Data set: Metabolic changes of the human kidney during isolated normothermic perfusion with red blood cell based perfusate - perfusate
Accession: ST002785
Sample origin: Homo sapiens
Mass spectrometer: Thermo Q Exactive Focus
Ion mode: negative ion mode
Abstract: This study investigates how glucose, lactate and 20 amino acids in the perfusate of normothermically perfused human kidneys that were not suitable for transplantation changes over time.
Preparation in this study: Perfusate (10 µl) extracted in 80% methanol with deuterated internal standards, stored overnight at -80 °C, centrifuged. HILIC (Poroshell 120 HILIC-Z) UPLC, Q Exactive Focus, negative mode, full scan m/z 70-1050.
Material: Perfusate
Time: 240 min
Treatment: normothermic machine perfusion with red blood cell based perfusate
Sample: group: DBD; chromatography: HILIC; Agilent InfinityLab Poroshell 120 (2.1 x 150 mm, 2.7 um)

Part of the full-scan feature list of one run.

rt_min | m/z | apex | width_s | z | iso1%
0.31 | 163.912 | 2.9e5 | 2 | - | -
0.31 | 456.670 | 2.7e5 | 1 | 1 | 36
0.31 | 358.743 | 2.5e5 | 2 | - | -
0.31 | 108.423 | 2.5e5 | 2 | - | -
0.31 | 197.060 | 2.4e5 | 1 | - | -
0.31 | 261.860 | 2.2e5 | 1 | - | -
0.31 | 312.790 | 1.9e5 | 2 | - | -
0.31 | 138.019 | 1.8e5 | 10 | - | -
0.31 | 289.087 | 1.8e5 | 1 | - | -
0.31 | 597.556 | 1.7e5 | 2 | 1 | 24
0.31 | 559.595 | 1.7e5 | 2 | - | -
0.31 | 659.519 | 1.6e5 | 1 | - | -
0.31 | 141.923 | 1.6e5 | 1 | - | -
0.31 | 243.066 | 1.5e5 | 1 | - | -
0.31 | 660.519 | 1.5e5 | 2 | 1 | 69
0.31 | 397.108 | 1.4e5 | 1 | - | -
0.31 | 257.846 | 1.4e5 | 6 | - | -
0.31 | 100.933 | 1.3e5 | 2 | - | -
0.31 | 300.979 | 1.3e5 | 1 | - | -
0.31 | 197.856 | 1.2e5 | 1 | - | -
0.31 | 658.520 | 1.2e5 | 1 | - | -
0.31 | 556.595 | 1.1e5 | 2 | - | -
0.31 | 186.925 | 1.1e5 | 1 | - | -
0.31 | 337.905 | 9.7e4 | 1 | - | -
0.31 | 174.015 | 9.5e4 | 1 | - | -
0.31 | 242.850 | 9.4e4 | 1 | - | -
0.31 | 106.926 | 9.3e4 | 3 | - | -
0.31 | 142.924 | 9.1e4 | 2 | - | -
0.31 | 261.838 | 9.0e4 | 1 | - | -
0.31 | 149.060 | 8.9e4 | 2 | - | -
0.31 | 183.004 | 7.2e4 | 1 | - | -
0.31 | 264.968 | 7.1e4 | 2 | - | -
0.31 | 320.775 | 6.6e4 | 3 | - | -
0.31 | 267.233 | 6.3e4 | 3 | - | -
0.31 | 297.781 | 6.2e4 | 2 | - | -
0.31 | 150.056 | 4.3e4 | 2 | - | -
0.31 | 225.854 | 4.2e4 | 2 | - | -
0.31 | 600.551 | 2.7e5 | 1 | 1 | 52
0.31 | 319.776 | 2.7e5 | 2 | - | -
0.31 | 249.970 | 2.6e5 | 2 | - | -
0.31 | 338.760 | 2.3e5 | 5 | 1 | 31
0.31 | 219.175 | 2.3e5 | 10 | - | -
0.31 | 617.554 | 2.3e5 | 2 | 1 | 55
0.31 | 259.864 | 2.3e5 | 2 | - | -
0.31 | 338.837 | 2.2e5 | 3 | - | -
0.31 | 215.846 | 2.2e5 | 4 | - | -
0.31 | 360.785 | 1.9e5 | 2 | - | -
0.31 | 560.594 | 1.9e5 | 2 | 1 | 52
0.31 | 238.815 | 1.9e5 | 2 | - | -
0.31 | 438.686 | 1.8e5 | 4 | - | -
0.31 | 415.696 | 1.8e5 | 2 | - | -
0.31 | 697.480 | 1.7e5 | 2 | 1 | 60
0.31 | 200.851 | 1.7e5 | 2 | - | -
0.31 | 81.046 | 1.6e5 | 59 | - | -
0.31 | 125.900 | 1.5e5 | 3 | - | -
0.31 | 138.890 | 1.5e5 | 3 | - | -
0.31 | 198.931 | 1.5e5 | 3 | - | -
0.31 | 381.113 | 1.3e5 | 1 | - | -
0.31 | 263.818 | 1.2e5 | 2 | - | -
0.31 | 614.559 | 1.2e5 | 2 | - | -
0.31 | 412.715 | 1.2e5 | 2 | - | -
0.31 | 558.595 | 1.1e5 | 1 | - | -
0.31 | 258.864 | 1.1e5 | 3 | - | -
0.31 | 762.441 | 1.0e5 | 1 | - | -
0.31 | 538.611 | 9.9e4 | 3 | - | -
0.31 | 227.071 | 9.9e4 | 1 | - | -
0.31 | 233.825 | 9.6e4 | 3 | - | -
0.31 | 439.686 | 8.8e4 | 4 | - | -
0.31 | 564.595 | 8.6e4 | 2 | - | -
0.31 | 664.519 | 8.4e4 | 2 | - | -
0.31 | 130.906 | 8.1e4 | 2 | - | -
0.31 | 557.597 | 7.9e4 | 1 | - | -
0.31 | 200.858 | 7.5e4 | 2 | - | -
0.31 | 254.852 | 6.4e4 | 2 | - | -
0.31 | 257.819 | 6.2e4 | 2 | - | -
0.31 | 656.520 | 6.0e4 | 2 | 1 | 61
0.31 | 346.992 | 5.9e4 | 2 | - | -
0.31 | 512.640 | 5.8e4 | 2 | - | -
0.31 | 315.770 | 5.7e4 | 2 | - | -
0.31 | 140.932 | 5.5e4 | 2 | - | -
0.31 | 108.922 | 5.1e4 | 3 | - | -
0.31 | 177.055 | 4.8e4 | 2 | - | -
0.31 | 336.766 | 4.6e4 | 4 | - | -
0.31 | 442.701 | 4.1e4 | 3 | - | -
0.31 | 179.071 | 3.6e4 | 1 | - | -
0.31 | 166.914 | 3.3e4 | 3 | - | -
0.32 | 161.108 | 1.1e5 | 73 | - | -
0.32 | 504.940 | 7.8e4 | 2 | - | -
0.32 | 332.750 | 5.7e4 | 3 | - | -
0.32 | 413.701 | 4.8e4 | 2 | - | -
0.32 | 638.536 | 3.6e4 | 2 | - | -
0.32 | 189.139 | 1.3e5 | 73 | - | -
0.32 | 147.946 | 6.7e4 | 6 | - | -
0.32 | 194.093 | 6.7e4 | 17 | - | -
0.32 | 206.163 | 4.9e4 | 6 | - | -
0.32 | 333.131 | 4.7e4 | 1 | - | -
0.32 | 127.897 | 4.4e4 | 3 | - | -
0.32 | 436.691 | 3.8e4 | 4 | - | -
0.32 | 585.853 | 3.7e4 | 4 | - | -
0.33 | 206.942 | 2.8e5 | 72 | - | -
